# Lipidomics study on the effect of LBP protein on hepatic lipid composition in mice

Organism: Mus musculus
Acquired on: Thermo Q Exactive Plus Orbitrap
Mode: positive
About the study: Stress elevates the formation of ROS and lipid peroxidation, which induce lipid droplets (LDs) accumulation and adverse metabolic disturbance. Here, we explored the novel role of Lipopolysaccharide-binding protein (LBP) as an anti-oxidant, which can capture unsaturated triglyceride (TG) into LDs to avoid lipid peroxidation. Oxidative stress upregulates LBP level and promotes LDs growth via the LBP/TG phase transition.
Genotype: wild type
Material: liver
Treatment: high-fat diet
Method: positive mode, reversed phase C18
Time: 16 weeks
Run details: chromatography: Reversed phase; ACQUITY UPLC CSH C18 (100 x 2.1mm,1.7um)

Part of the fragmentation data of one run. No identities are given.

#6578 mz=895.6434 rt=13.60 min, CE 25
778.6125 100
837.6857 89
654.6200 83
184.0737 19
86.0974 13
146.9821 5
632.6340 5
837.5105 5
93.0739 4

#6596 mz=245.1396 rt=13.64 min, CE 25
189.1130 100
245.1380 97
125.0967 91
97.1017 37
227.1295 30
83.0864 23
107.0865 19
171.1027 18
203.1280 16
81.0708 13
135.0810 13
143.0713 12
163.1490 12
147.1175 12
153.0922 11
133.1016 11
111.0814 11
121.1022 11
111.0457 10
161.1330 9
119.0867 8
169.0874 8
168.0289 8
227.1816 7
129.0544 7
93.0703 7
212.9912 7

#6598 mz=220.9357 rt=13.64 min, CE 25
90.9775 100

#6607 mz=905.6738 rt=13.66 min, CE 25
778.6110 100
654.6188 94
837.6847 93
86.0974 14
146.9825 9
605.5505 5

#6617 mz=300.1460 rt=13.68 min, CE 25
300.1457 100
89.0604 3
265.2170 2
133.0870 2
265.1811 2
135.1168 2
95.0862 1
109.1016 1

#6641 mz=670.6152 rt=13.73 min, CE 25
670.6138 100
167.6452 1

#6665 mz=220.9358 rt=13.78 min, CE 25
90.9776 100

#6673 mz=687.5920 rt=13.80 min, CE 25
360.0297 100
361.0256 89
619.5270 66
432.0851 60
359.0279 60
226.2567 45
110.9266 45
362.0293 43
239.0940 41
91.0581 38
623.5406 34
430.0309 34
397.4801 33

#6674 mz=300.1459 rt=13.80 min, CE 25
300.1456 100
89.0607 2
133.0864 2
265.1819 2
81.0707 2
283.2265 2
106.0663 2
265.2133 2
264.1272 1
258.1819 1
101.8843 1
109.1018 1

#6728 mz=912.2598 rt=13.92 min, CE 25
361.0277 100
357.0691 67
358.0693 56
239.0963 54
362.0273 50
167.0562 49
241.0937 47
363.0261 46
301.0607 43
431.0891 43
432.0876 42
433.0877 42
227.1346 40
91.0582 35
655.4908 33
360.0273 32
302.0613 32
355.0707 32
359.0260 31
240.0983 30
356.0718 30
359.0703 29
335.2176 27
303.0565 25
299.0617 23
300.0632 23
225.0419 21
434.0885 19

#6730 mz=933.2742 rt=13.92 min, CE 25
226.5966 100
301.5332 41
301.5659 28
504.4479 28
250.7140 27
192.4874 26
137.4415 26
192.7681 24
490.5840 24
94.5440 22

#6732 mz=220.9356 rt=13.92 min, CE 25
90.9776 100

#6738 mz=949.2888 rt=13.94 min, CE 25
358.0580 100
168.0377 98
179.9144 98
105.8531 90

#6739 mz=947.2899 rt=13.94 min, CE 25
834.6772 100
88.1129 99
212.2402 60
768.4185 60
106.0696 60
195.8393 58
534.8008 57

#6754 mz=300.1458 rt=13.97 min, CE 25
300.1455 100
133.0863 2
75.0345 2
92.0637 1
89.0610 1
81.0711 1
234.9589 1
137.0351 1

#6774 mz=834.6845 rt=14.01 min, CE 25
834.6832 100
184.0753 6
774.6367 2
89.0605 2
625.9170 2
356.0729 2
553.7889 2
244.7611 2
591.3785 2
83.9693 2

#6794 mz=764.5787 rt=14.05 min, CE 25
102.1286 100

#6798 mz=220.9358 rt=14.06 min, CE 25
90.9775 100

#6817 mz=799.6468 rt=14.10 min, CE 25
799.6454 100
515.3739 6
195.1002 5
517.3880 5
605.5578 3
627.5349 3
184.0749 2
600.6556 1
499.9179 1

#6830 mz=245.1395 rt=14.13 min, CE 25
245.1378 100
189.1129 85
125.0967 83
97.1021 38
83.0864 26
171.1019 18
143.0712 17
107.0863 16
227.1283 16
81.0707 14
203.1286 13
133.1015 12
139.0759 12
93.0704 11
111.0450 11
125.0602 10
143.1075 10
147.1170 10
157.0864 10
153.0918 9
161.1329 9
111.0814 8
163.1109 8
135.0806 8
229.2360 8
210.2135 7

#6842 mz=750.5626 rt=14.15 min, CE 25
88.1130 100
197.0367 4
185.8285 4

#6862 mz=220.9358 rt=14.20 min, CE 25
90.9776 100

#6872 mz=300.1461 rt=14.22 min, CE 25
300.1457 100
81.0711 2
89.0608 2
234.9617 2
133.0866 2
123.1176 1
265.1807 1
144.8945 1
202.9767 1
75.0339 1
294.2953 1
246.2313 1
95.1128 1
103.0976 1

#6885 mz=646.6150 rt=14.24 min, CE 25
646.6144 100
229.9888 1
582.3243 1
264.2683 1
537.0002 1
227.1336 1

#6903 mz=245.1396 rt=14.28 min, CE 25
245.1380 100
189.1131 97
125.0969 84
97.1022 36
107.0868 22
227.1287 19
133.1021 16
83.0865 15
171.1027 13
161.1332 13
111.0809 12
203.1285 11
143.0717 11
81.0711 11
125.0610 10
121.1008 10
119.0864 9
129.0912 9
95.0864 8
147.1173 8
175.1477 8
111.0440 8
110.9385 7
129.0558 7
163.1483 7
143.1080 7
113.9644 6

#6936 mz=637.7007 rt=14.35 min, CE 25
102.1286 100
264.2695 95
265.2729 79
619.6238 24
282.2791 14
283.2830 13
536.5831 10
601.6140 9
252.2700 8
253.2739 5
250.2545 5
251.2565 5

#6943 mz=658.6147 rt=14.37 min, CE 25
658.6131 100
658.8746 1
658.3506 1
658.4053 1

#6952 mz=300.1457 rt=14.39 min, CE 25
300.1455 100
247.1699 2
89.0605 2
255.7677 2
81.0704 1
95.0866 1
265.1823 1
75.0343 1

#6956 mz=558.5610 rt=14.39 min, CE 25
558.5607 100
425.1797 1
399.1198 1
252.1400 1
90.9774 1

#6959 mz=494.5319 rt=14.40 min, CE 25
494.5313 100
90.9774 2
220.9351 2
341.3372 1
87.0322 1
